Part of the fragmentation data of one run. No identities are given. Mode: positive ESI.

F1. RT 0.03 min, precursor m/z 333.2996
strong (>30%): 91.039 95.073 107.081 317.245
medium (5-30%): 84.921 109.117 110.095 217.904 227.264 276.945 295.317 308.171 312.100 331.200

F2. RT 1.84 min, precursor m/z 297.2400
strong (>30%): 99.933 261.039

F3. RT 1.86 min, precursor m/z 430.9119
strong (>30%): 103.085 429.307
medium (5-30%): 293.009 293.821 301.941 315.065 392.338 394.285 414.105
weak (<5%): 314.930

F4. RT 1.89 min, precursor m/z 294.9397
strong (>30%): 112.071 158.962 224.054 287.056 293.206
medium (5-30%): 70.940 195.861 276.211 278.790

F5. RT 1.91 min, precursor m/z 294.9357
strong (>30%): 120.035 192.922 278.092

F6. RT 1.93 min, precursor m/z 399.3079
strong (>30%): 399.306
medium (5-30%): 397.310
weak (<5%): 263.089 322.044 327.103 341.167 342.114 346.234 380.010 396.866

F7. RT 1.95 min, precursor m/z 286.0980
strong (>30%): 286.094
medium (5-30%): 108.041 122.053 126.049 138.061 268.083
weak (<5%): 97.030 101.021 124.037 134.081 150.063 241.042 254.095 284.119

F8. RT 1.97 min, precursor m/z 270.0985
strong (>30%): 270.096
medium (5-30%): 108.044
weak (<5%): 109.046 126.058

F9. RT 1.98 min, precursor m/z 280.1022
strong (>30%): 280.100
medium (5-30%): 107.961 136.056 137.062 262.097
weak (<5%): 97.031 109.030 118.045 119.043 120.033 148.061 260.096 264.097 278.112

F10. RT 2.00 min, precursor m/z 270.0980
strong (>30%): 108.041 270.096
weak (<5%): 109.048 119.030 126.052 136.065

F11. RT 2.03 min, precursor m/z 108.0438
strong (>30%): 96.881

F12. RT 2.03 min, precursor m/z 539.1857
strong (>30%): 108.041 270.092 272.096 294.120 295.116 296.104 298.123 299.100
medium (5-30%): 280.089 281.093 293.150 297.114 311.184 539.188

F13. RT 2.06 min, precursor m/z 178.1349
strong (>30%): 93.047 94.057 95.054 97.070 108.078 109.074 110.067 121.079 133.074 137.091
medium (5-30%): 104.046 105.055 107.058 117.061

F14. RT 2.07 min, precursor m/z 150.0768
strong (>30%): 94.037 106.038 108.037 109.044 110.051 123.064 124.077 150.080
medium (5-30%): 91.009 93.038 95.049 115.878 133.056 134.060

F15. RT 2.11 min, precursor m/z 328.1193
strong (>30%): 310.100 328.123
medium (5-30%): 97.038 110.058 123.077 126.056 137.043 138.059 265.049 268.092 291.047 294.117 311.182 326.138

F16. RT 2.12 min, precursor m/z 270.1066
strong (>30%): 108.047
medium (5-30%): 94.032 96.041 97.034 109.065 110.055 114.045 118.061 119.034 126.056 136.061 139.052 252.125 268.105

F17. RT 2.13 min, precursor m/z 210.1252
strong (>30%): 94.062 96.045 97.044 106.060 108.075 110.067 138.064
medium (5-30%): 93.042 105.013 115.064 117.044 122.055 151.134 193.129

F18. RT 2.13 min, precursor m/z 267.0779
strong (>30%): 106.059 108.042 122.070 123.076 136.062 137.049 265.112
medium (5-30%): 105.034 109.062 110.051 111.050 118.047 119.039 134.066

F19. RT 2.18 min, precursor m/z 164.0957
strong (>30%): 93.026 105.072 106.078
medium (5-30%): 95.065 103.045 105.000 108.057 118.060 119.027 121.049 122.042 123.087 146.052
weak (<5%): 99.081

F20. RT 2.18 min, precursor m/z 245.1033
strong (>30%): 125.068
medium (5-30%): 97.066 98.056 105.034 107.047 110.063 116.008 117.054 126.068 130.062 181.095
weak (<5%): 123.080

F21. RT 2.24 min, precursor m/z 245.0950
strong (>30%): 98.058 105.068 125.070 126.069 181.096
medium (5-30%): 86.946 93.048 94.058 107.041 110.066 111.063 124.076 153.073 168.091

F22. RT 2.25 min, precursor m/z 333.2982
strong (>30%): 96.038 97.024 105.068 107.077 108.044 119.031 123.051 125.084 136.047 136.103 137.037 181.044 297.075 331.193

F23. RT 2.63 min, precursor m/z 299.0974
strong (>30%): 119.038 137.042 299.095
medium (5-30%): 97.025 97.089 108.037 110.032 126.052 129.040 150.067 268.079 280.117 281.093 282.096

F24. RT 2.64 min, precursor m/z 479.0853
strong (>30%): 110.057 111.049 112.066 123.076 137.042 268.112 298.015 301.003 310.202 323.109 326.036 341.134 345.029
medium (5-30%): 267.060

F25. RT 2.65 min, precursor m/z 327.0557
strong (>30%): 97.031 310.099
medium (5-30%): 95.052 107.058 110.054 120.052 124.044 134.055 138.063 139.074 150.071 268.086 283.070 311.097

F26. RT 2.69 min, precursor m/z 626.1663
strong (>30%): 153.040 305.066
medium (5-30%): 116.108 154.040 300.098 308.984 322.955 332.008 336.991 395.062 401.023 417.999 432.979 488.022

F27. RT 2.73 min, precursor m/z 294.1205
strong (>30%): 294.119
medium (5-30%): 150.078
weak (<5%): 94.034 101.022 108.037 111.052 114.988 120.078 127.039 131.057 132.977 133.066 247.994 276.110

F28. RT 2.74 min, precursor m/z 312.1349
strong (>30%): 294.117 312.133
medium (5-30%): 108.034 110.054 111.044 112.083 113.065 120.059 150.074 249.143 280.101 281.164 293.101 310.087

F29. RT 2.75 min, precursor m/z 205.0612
strong (>30%): 97.062 98.950 109.082 111.043 112.116 113.041 115.039 125.053 129.030 185.003
medium (5-30%): 103.046 106.078 121.062 132.049

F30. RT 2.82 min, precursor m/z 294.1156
strong (>30%): 294.116
medium (5-30%): 108.040 276.107 277.092 292.133
weak (<5%): 99.042 104.016 117.970 120.057 124.025 132.055 148.977 165.170 177.109

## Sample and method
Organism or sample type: Bacteria (unidentified marine isolate)
Instrument: micrOTOF-Q II
Study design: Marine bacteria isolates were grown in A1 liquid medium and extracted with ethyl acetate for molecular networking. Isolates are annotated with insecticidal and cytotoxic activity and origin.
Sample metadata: material: bacterial culture extract; extract: ethyl acetate; method: C18 reverse phase, ESI positive, micrOTOF-Q II; medium: A1 liquid medium; insecticidal activity class: C
Title: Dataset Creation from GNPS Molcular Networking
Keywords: Marine, Bacteria
Repository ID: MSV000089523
